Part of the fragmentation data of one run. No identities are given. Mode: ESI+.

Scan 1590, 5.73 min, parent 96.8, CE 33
peak_list <- data.frame(mzs = c(95.9, 96.9),
  intensities = c(100, 17))

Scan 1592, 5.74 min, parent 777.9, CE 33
peak_list <- data.frame(mzs = c(495.4, 496.8, 497.5, 498.5, 521.5, 522.5, 523.5, 524.6),
  intensities = c(16, 5, 63, 15, 100, 24, 6, 2))

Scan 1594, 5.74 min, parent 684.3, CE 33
peak_list <- data.frame(mzs = c(221.1, 251.1, 267.2, 269.0, 281.0, 284.8, 325.1, 341.0, 355.2, 358.8, 371.1, 413.1, 429.2, 445.3, 489.1, 651.1, 664.7, 665.7),
  intensities = c(3, 2, 4, 3, 3, 3, 10, 43, 22, 22, 1, 2, 100, 2, 2, 1, 4, 2))

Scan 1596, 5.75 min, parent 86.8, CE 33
peak_list <- data.frame(mzs = c(86.1, 86.9),
  intensities = c(6, 100))

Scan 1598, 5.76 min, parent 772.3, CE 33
peak_list <- data.frame(mzs = c(492.7, 493.4, 494.4, 495.4, 519.5, 520.7, 585.8, 629.7, 630.7, 647.6, 648.7, 711.7, 727.5, 728.5, 734.9, 735.7, 752.6, 753.8),
  intensities = c(6, 47, 10, 7, 100, 27, 5, 47, 27, 6, 5, 7, 58, 21, 4, 10, 4, 8))

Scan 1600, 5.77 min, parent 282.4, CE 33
peak_list <- data.frame(mzs = c(95.0, 109.1, 113.9, 127.9, 135.1, 149.1, 163.2, 170.0, 177.1, 184.2, 191.2, 198.3, 212.2, 226.3, 247.3, 248.3, 265.2, 266.3),
  intensities = c(3, 4, 3, 4, 5, 8, 7, 4, 6, 4, 4, 5, 5, 4, 77, 9, 100, 12))

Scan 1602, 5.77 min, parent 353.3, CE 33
peak_list <- data.frame(mzs = c(217.0, 226.8, 243.1, 246.2, 262.2, 263.3, 279.3, 281.0, 293.3, 306.4, 311.5, 317.4, 320.9, 322.6, 324.4, 334.1, 335.4, 336.3),
  intensities = c(43, 20, 23, 13, 12, 14, 31, 21, 15, 26, 22, 12, 17, 19, 18, 20, 100, 38))

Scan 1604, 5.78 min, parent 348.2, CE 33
peak_list <- data.frame(mzs = c(179.1, 289.4, 293.3, 313.5, 331.1),
  intensities = c(3, 1, 5, 2, 100))

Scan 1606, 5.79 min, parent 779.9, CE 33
peak_list <- data.frame(mzs = c(497.5, 498.5, 499.6, 521.5, 522.5, 523.5, 524.5),
  intensities = c(76, 22, 3, 100, 33, 18, 4))

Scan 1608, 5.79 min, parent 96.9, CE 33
peak_list <- data.frame(mzs = c(95.8, 96.9),
  intensities = c(100, 21))

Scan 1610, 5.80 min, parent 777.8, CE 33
peak_list <- data.frame(mzs = c(497.6, 498.6, 521.4, 522.5, 595.6, 719.7),
  intensities = c(48, 11, 100, 25, 2, 3))

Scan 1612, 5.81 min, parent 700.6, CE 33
peak_list <- data.frame(mzs = c(253.3, 269.5, 325.2, 339.5, 357.3, 358.3, 375.2, 376.2, 411.5, 429.4, 430.4, 443.5, 497.6, 539.5, 631.0, 681.4, 682.8, 683.5),
  intensities = c(3, 3, 3, 2, 44, 7, 8, 2, 5, 89, 15, 15, 6, 3, 2, 23, 32, 100))

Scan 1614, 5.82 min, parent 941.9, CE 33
peak_list <- data.frame(mzs = c(347.1, 405.4, 497.5, 498.6, 523.6, 524.6, 659.5, 660.6, 683.6, 685.6, 686.6, 779.8, 780.9, 905.7, 906.8),
  intensities = c(2, 3, 7, 2, 6, 2, 100, 27, 1, 86, 26, 10, 6, 2, 1))

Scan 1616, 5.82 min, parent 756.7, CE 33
peak_list <- data.frame(mzs = c(429.7, 455.3, 469.7, 478.6, 483.6, 484.4, 496.5, 500.4, 501.5, 582.5, 658.2, 688.7, 703.6, 719.6, 721.5, 723.8, 737.4, 738.7),
  intensities = c(16, 19, 42, 47, 53, 26, 52, 100, 16, 24, 17, 20, 15, 25, 19, 30, 72, 70))

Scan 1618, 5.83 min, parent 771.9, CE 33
peak_list <- data.frame(mzs = c(491.5, 493.5, 494.5, 519.5, 520.5, 521.6, 735.4),
  intensities = c(4, 100, 24, 51, 12, 2, 2))

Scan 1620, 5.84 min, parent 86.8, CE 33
peak_list <- data.frame(mzs = c(86.9),
  intensities = c(100))

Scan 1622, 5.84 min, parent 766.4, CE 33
peak_list <- data.frame(mzs = c(482.5, 483.6, 484.5, 509.7, 510.5, 569.8, 584.8, 585.8, 586.9, 587.7, 593.5, 602.5, 603.5, 698.0, 746.7, 747.8, 748.8, 752.2),
  intensities = c(100, 22, 16, 20, 25, 18, 25, 13, 16, 78, 13, 22, 18, 11, 41, 19, 19, 13))

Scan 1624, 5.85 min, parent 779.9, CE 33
peak_list <- data.frame(mzs = c(497.5, 498.4, 521.5, 522.9, 523.6, 524.5, 595.6, 596.6, 719.5, 720.6, 721.5),
  intensities = c(100, 21, 1, 5, 52, 11, 7, 3, 29, 12, 3))

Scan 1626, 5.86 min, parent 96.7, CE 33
peak_list <- data.frame(mzs = c(95.8, 96.9),
  intensities = c(100, 14))

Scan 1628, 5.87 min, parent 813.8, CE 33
peak_list <- data.frame(mzs = c(465.5, 519.5, 520.5, 535.5, 536.6, 651.6, 743.7, 744.7),
  intensities = c(1, 100, 24, 97, 21, 1, 3, 1))

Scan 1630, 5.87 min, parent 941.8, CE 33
peak_list <- data.frame(mzs = c(347.3, 405.2, 497.5, 498.5, 523.6, 524.6, 659.5, 660.6, 685.6, 686.6, 779.8, 780.9, 905.9),
  intensities = c(2, 4, 7, 2, 7, 2, 81, 21, 100, 27, 13, 5, 1))

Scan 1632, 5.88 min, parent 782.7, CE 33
peak_list <- data.frame(mzs = c(497.5, 498.5, 499.6, 500.5, 502.5, 509.8, 520.6, 523.5, 524.5, 525.5, 526.5, 584.4, 597.6, 721.6, 745.3, 746.0, 747.8, 763.5),
  intensities = c(51, 100, 16, 2, 3, 2, 2, 35, 54, 9, 2, 2, 1, 3, 1, 1, 2, 2))

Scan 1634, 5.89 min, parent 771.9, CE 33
peak_list <- data.frame(mzs = c(455.4, 483.4, 491.4, 492.5, 493.4, 494.4, 519.5, 520.5, 521.5, 522.6, 573.9, 591.8, 717.5, 735.2, 736.4),
  intensities = c(3, 2, 99, 28, 100, 26, 44, 13, 41, 11, 2, 2, 2, 7, 2))

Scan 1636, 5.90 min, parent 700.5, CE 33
peak_list <- data.frame(mzs = c(269.2, 357.4, 358.5, 375.2, 385.4, 411.3, 427.6, 429.4, 430.4, 631.0, 641.5, 663.8, 664.8, 681.3, 682.8, 683.5),
  intensities = c(1, 14, 1, 3, 1, 1, 2, 29, 3, 1, 3, 2, 1, 11, 12, 100))

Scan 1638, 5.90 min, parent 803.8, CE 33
peak_list <- data.frame(mzs = c(519.6, 521.6, 522.6, 523.6, 524.6, 621.7, 743.6, 745.6),
  intensities = c(3, 100, 24, 87, 21, 3, 1, 9))

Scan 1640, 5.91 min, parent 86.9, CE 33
peak_list <- data.frame(mzs = c(54.9, 57.1, 86.9),
  intensities = c(1, 1, 100))

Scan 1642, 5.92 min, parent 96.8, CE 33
peak_list <- data.frame(mzs = c(95.9, 96.9),
  intensities = c(100, 22))

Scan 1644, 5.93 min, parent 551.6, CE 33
peak_list <- data.frame(mzs = c(175.2, 197.1, 209.2, 223.3, 265.4, 277.2, 283.3, 285.1, 331.4, 345.5, 359.5, 397.3, 411.4, 429.4, 453.5, 459.5, 495.4, 533.5),
  intensities = c(20, 14, 18, 13, 14, 12, 12, 11, 11, 27, 12, 14, 20, 38, 11, 23, 70, 100))

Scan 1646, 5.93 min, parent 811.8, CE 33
peak_list <- data.frame(mzs = c(315.2, 519.5, 520.6, 533.5, 534.5, 649.8, 750.3, 751.5, 775.7, 792.9, 793.6),
  intensities = c(6, 100, 21, 85, 19, 2, 1, 5, 2, 2, 2))

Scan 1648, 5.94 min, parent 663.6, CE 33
peak_list <- data.frame(mzs = c(495.5, 496.5, 551.4, 552.5, 607.4, 608.4),
  intensities = c(9, 1, 59, 6, 100, 9))

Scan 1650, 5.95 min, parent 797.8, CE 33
peak_list <- data.frame(mzs = c(519.5, 520.5, 779.4),
  intensities = c(100, 22, 2))

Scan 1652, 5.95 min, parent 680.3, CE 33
peak_list <- data.frame(mzs = c(337.6, 339.4, 340.4, 367.4, 395.6, 423.3, 424.4, 491.6, 492.6, 505.5, 506.6, 607.5, 621.4, 644.8, 647.7, 661.6, 662.7, 663.4),
  intensities = c(2, 15, 3, 3, 4, 13, 3, 8, 2, 16, 4, 2, 2, 2, 6, 2, 7, 100))

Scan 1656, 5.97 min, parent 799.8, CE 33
peak_list <- data.frame(mzs = c(519.6, 520.5, 521.5, 522.5, 619.5),
  intensities = c(63, 100, 18, 1, 2))

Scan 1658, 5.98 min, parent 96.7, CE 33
peak_list <- data.frame(mzs = c(95.9, 97.0),
  intensities = c(100, 22))

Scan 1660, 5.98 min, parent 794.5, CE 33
peak_list <- data.frame(mzs = c(333.5, 335.3, 336.4, 337.4, 503.5, 517.7, 521.7, 522.6, 529.6, 539.6, 543.6, 595.6, 596.6, 613.7, 614.7, 757.5, 758.6, 776.5),
  intensities = c(3, 8, 3, 3, 2, 1, 2, 1, 1, 1, 2, 15, 8, 100, 62, 7, 5, 1))

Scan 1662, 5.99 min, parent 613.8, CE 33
peak_list <- data.frame(mzs = c(313.4, 333.6, 335.5, 337.4, 383.6, 489.5, 503.5, 517.6, 521.5, 522.6, 529.7, 539.6, 540.6, 543.6, 557.5, 577.8, 595.6, 596.7),
  intensities = c(4, 7, 8, 9, 5, 8, 23, 6, 36, 10, 5, 22, 6, 7, 7, 5, 100, 20))

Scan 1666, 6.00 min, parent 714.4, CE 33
peak_list <- data.frame(mzs = c(516.7, 534.4, 552.3, 696.5),
  intensities = c(3, 20, 5, 100))

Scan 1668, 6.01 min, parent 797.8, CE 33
peak_list <- data.frame(mzs = c(519.4, 520.5),
  intensities = c(100, 23))

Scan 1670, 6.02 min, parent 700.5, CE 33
peak_list <- data.frame(mzs = c(262.5, 263.4, 357.5, 358.5, 399.6, 427.5, 429.3, 430.5, 516.7, 517.5, 518.6, 519.6, 520.6, 536.7, 666.0, 682.5, 683.5),
  intensities = c(2, 2, 4, 1, 1, 1, 7, 2, 2, 4, 7, 3, 2, 2, 1, 8, 100))

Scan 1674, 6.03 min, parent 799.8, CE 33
peak_list <- data.frame(mzs = c(519.5, 520.4, 521.5, 522.5),
  intensities = c(64, 100, 20, 2))

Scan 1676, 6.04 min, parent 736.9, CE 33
peak_list <- data.frame(mzs = c(316.3, 320.3, 449.5, 450.5, 464.4, 482.4, 483.5, 492.6, 493.6, 510.5, 511.7, 552.8, 556.7, 557.8, 574.7, 575.8, 718.8, 719.7),
  intensities = c(2, 4, 6, 3, 2, 100, 18, 8, 3, 13, 2, 3, 26, 5, 28, 9, 28, 10))

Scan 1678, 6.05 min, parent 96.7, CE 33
peak_list <- data.frame(mzs = c(68.9, 96.9),
  intensities = c(1, 100))

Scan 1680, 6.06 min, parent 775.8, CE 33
peak_list <- data.frame(mzs = c(497.5, 498.6, 519.5, 520.5),
  intensities = c(39, 7, 100, 24))

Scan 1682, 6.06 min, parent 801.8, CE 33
peak_list <- data.frame(mzs = c(519.6, 521.5, 522.5, 523.6),
  intensities = c(4, 100, 25, 2))

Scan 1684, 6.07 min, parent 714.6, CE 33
peak_list <- data.frame(mzs = c(415.4, 469.6, 516.7, 534.5, 552.2, 677.6, 679.7, 696.6, 697.5),
  intensities = c(1, 1, 3, 19, 4, 1, 3, 100, 2))

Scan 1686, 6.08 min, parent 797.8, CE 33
peak_list <- data.frame(mzs = c(519.5, 520.5, 599.6, 617.7, 618.8, 761.7),
  intensities = c(100, 21, 2, 8, 3, 1))

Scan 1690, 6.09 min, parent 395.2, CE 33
peak_list <- data.frame(mzs = c(153.0, 264.4, 265.0),
  intensities = c(100, 7, 18))

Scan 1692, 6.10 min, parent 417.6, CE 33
peak_list <- data.frame(mzs = c(175.1, 213.4, 225.4, 305.3, 306.4, 329.2, 349.2, 356.1, 357.1, 371.1, 372.6, 381.7, 383.8, 388.6, 389.6, 398.9, 399.8, 408.3),
  intensities = c(5, 2, 3, 100, 34, 9, 2, 5, 4, 7, 2, 16, 2, 4, 2, 19, 3, 5))

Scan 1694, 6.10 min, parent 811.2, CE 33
peak_list <- data.frame(mzs = c(417.4),
  intensities = c(100))

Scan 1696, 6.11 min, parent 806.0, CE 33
peak_list <- data.frame(mzs = c(495.4, 497.4, 505.8, 507.8, 519.5, 520.7, 521.6, 522.6, 523.6, 524.7, 525.7, 526.6, 548.6, 549.5, 630.7, 736.9, 758.5, 787.7),
  intensities = c(9, 17, 11, 6, 13, 23, 35, 28, 100, 22, 24, 14, 16, 24, 7, 7, 10, 10))

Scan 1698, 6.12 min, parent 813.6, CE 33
peak_list <- data.frame(mzs = c(417.5, 418.4, 519.5, 535.5),
  intensities = c(100, 32, 2, 2))

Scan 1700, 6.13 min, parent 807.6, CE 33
peak_list <- data.frame(mzs = c(495.6, 497.7, 520.8, 521.6, 522.6, 523.4, 524.4, 525.6, 537.6, 548.8, 551.4, 552.6, 661.7, 742.9, 743.9, 771.6, 775.9, 789.0),
  intensities = c(23, 61, 27, 100, 59, 86, 67, 44, 29, 49, 56, 38, 56, 23, 25, 26, 25, 34))

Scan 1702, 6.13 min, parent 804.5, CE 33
peak_list <- data.frame(mzs = c(491.3, 504.7, 505.7, 519.5, 520.5, 521.4, 522.5, 523.5, 524.5, 525.5, 526.6, 546.7, 547.7, 615.6, 629.7, 784.8, 785.8, 786.8),
  intensities = c(2, 6, 2, 88, 100, 19, 7, 37, 60, 24, 3, 5, 4, 2, 2, 4, 2, 1))

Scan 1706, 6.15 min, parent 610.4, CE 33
peak_list <- data.frame(mzs = c(221.0, 261.3, 267.2, 281.1, 284.9, 313.3, 314.3, 335.4, 336.4, 337.5, 355.2, 356.2, 573.5, 574.6, 575.6, 591.7, 592.6, 593.6),
  intensities = c(4, 10, 13, 7, 8, 73, 19, 21, 21, 24, 100, 16, 9, 39, 38, 31, 68, 20))

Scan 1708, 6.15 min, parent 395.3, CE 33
peak_list <- data.frame(mzs = c(152.9, 264.4, 265.1),
  intensities = c(100, 9, 21))

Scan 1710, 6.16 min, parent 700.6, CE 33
peak_list <- data.frame(mzs = c(357.5, 429.4, 430.4, 681.7, 682.7, 683.4),
  intensities = c(3, 7, 1, 6, 16, 100))

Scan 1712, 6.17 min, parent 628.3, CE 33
peak_list <- data.frame(mzs = c(313.3, 317.2, 328.4, 341.4, 342.5, 355.4, 371.4, 372.3, 373.3, 404.2, 446.1, 516.4, 517.5, 590.9, 592.0, 592.7, 609.3, 610.3),
  intensities = c(10, 12, 8, 63, 13, 10, 20, 14, 20, 19, 14, 100, 30, 11, 40, 37, 30, 12))

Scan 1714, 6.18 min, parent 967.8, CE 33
peak_list <- data.frame(mzs = c(347.3, 405.5, 519.4, 520.5, 521.5, 522.5, 525.5, 681.6, 682.8, 683.6, 684.6, 687.6, 688.6, 689.6, 803.8, 805.3, 805.9, 807.0),
  intensities = c(2, 3, 2, 1, 8, 2, 4, 50, 24, 100, 30, 61, 19, 2, 4, 3, 7, 3))

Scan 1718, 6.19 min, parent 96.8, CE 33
peak_list <- data.frame(mzs = c(95.9, 96.9),
  intensities = c(100, 41))

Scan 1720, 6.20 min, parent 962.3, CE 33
peak_list <- data.frame(mzs = c(335.4, 341.4, 601.7, 602.8, 603.7, 618.9, 619.6, 620.6, 662.8, 681.5, 682.6, 683.7, 705.6, 925.7, 928.7, 929.6, 942.8, 943.8),
  intensities = c(30, 36, 51, 14, 8, 16, 100, 40, 8, 22, 22, 13, 11, 16, 9, 8, 17, 15))

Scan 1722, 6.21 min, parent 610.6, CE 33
peak_list <- data.frame(mzs = c(244.6, 245.3, 261.3, 262.5, 263.4, 313.4, 314.5, 331.1, 335.3, 336.3, 337.4, 355.2, 574.6, 575.7, 591.7, 592.6, 593.6),
  intensities = c(1, 2, 2, 3, 8, 100, 6, 4, 5, 8, 54, 5, 14, 67, 4, 27, 22))

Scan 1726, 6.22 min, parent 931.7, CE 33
peak_list <- data.frame(mzs = c(347.4, 405.2, 491.4, 492.5, 519.6, 653.6, 654.7, 681.6, 682.6, 769.7, 770.7),
  intensities = c(1, 2, 6, 1, 3, 100, 20, 45, 13, 8, 4))

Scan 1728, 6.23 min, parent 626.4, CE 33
peak_list <- data.frame(mzs = c(313.5, 314.4, 327.5, 334.4, 337.4, 351.4, 352.4, 353.3, 369.4, 468.3, 572.8, 590.0, 590.6, 591.7, 606.5, 607.9, 608.6, 609.6),
  intensities = c(19, 18, 5, 5, 4, 16, 20, 6, 4, 5, 5, 37, 100, 40, 6, 19, 51, 9))

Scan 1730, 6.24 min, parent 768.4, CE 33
peak_list <- data.frame(mzs = c(309.4, 311.4, 335.4, 337.4, 477.5, 489.5, 491.6, 497.6, 571.7, 589.6, 733.5, 751.6),
  intensities = c(3, 4, 3, 5, 1, 3, 1, 2, 29, 100, 7, 3))

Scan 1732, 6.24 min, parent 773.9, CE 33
peak_list <- data.frame(mzs = c(493.5, 494.5, 495.5, 496.6, 519.4, 520.4, 521.4, 522.5, 755.1),
  intensities = c(100, 24, 33, 6, 39, 7, 43, 10, 1))

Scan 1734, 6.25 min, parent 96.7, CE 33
peak_list <- data.frame(mzs = c(95.8, 97.0),
  intensities = c(100, 41))

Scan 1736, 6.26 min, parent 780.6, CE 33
peak_list <- data.frame(mzs = c(409.1, 481.6, 482.6, 483.6, 500.1, 500.7, 501.8, 507.3, 518.5, 522.7, 591.9, 592.7, 633.8, 735.7, 743.1, 761.1, 762.7, 763.5),
  intensities = c(14, 20, 47, 15, 16, 17, 13, 14, 19, 33, 23, 21, 17, 15, 12, 18, 23, 100))

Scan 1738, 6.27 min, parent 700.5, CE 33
peak_list <- data.frame(mzs = c(310.5, 339.6, 357.3, 358.4, 375.1, 385.7, 411.4, 429.5, 430.5, 443.8, 518.4, 519.6, 537.5, 641.8, 680.9, 681.6, 682.5, 683.5),
  intensities = c(2, 4, 48, 10, 11, 4, 4, 100, 16, 3, 2, 10, 7, 3, 29, 57, 12, 39))

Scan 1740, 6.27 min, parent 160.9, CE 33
peak_list <- data.frame(mzs = c(117.0, 127.9, 128.9, 142.2, 143.0, 144.1, 161.1),
  intensities = c(1, 3, 100, 2, 5, 2, 2))

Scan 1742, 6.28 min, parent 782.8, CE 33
peak_list <- data.frame(mzs = c(380.4, 481.8, 500.3, 501.6, 502.5, 503.3, 507.7, 509.6, 518.6, 519.5, 520.5, 521.5, 571.6, 589.7, 597.6, 633.9, 762.6, 764.6),
  intensities = c(15, 17, 100, 20, 77, 24, 19, 16, 48, 12, 76, 24, 23, 13, 14, 16, 16, 17))

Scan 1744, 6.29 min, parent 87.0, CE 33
peak_list <- data.frame(mzs = c(54.9, 69.0, 86.9),
  intensities = c(1, 1, 100))

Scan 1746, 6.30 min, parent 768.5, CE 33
peak_list <- data.frame(mzs = c(311.4, 335.5, 337.5, 497.6, 571.6, 578.7, 589.6, 733.7, 751.4),
  intensities = c(9, 14, 2, 1, 29, 1, 100, 4, 2))

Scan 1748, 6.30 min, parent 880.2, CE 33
peak_list <- data.frame(mzs = c(283.0, 579.6, 600.6, 601.6, 602.7, 603.7, 604.8, 794.9, 821.7, 832.9, 833.9, 834.8, 843.3, 846.5, 847.7, 860.4, 861.5, 862.4),
  intensities = c(29, 18, 18, 79, 24, 37, 26, 19, 19, 19, 20, 19, 30, 20, 33, 39, 100, 20))

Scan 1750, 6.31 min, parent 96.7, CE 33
peak_list <- data.frame(mzs = c(79.0, 97.0),
  intensities = c(1, 100))

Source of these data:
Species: Nicotiana tabacum
This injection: method: LC-MS positive ion mode, Thermo LTQ; material: leaf; strain: White Burley
Dataset: M-CMV infected Nicotiana tabacum
Accession: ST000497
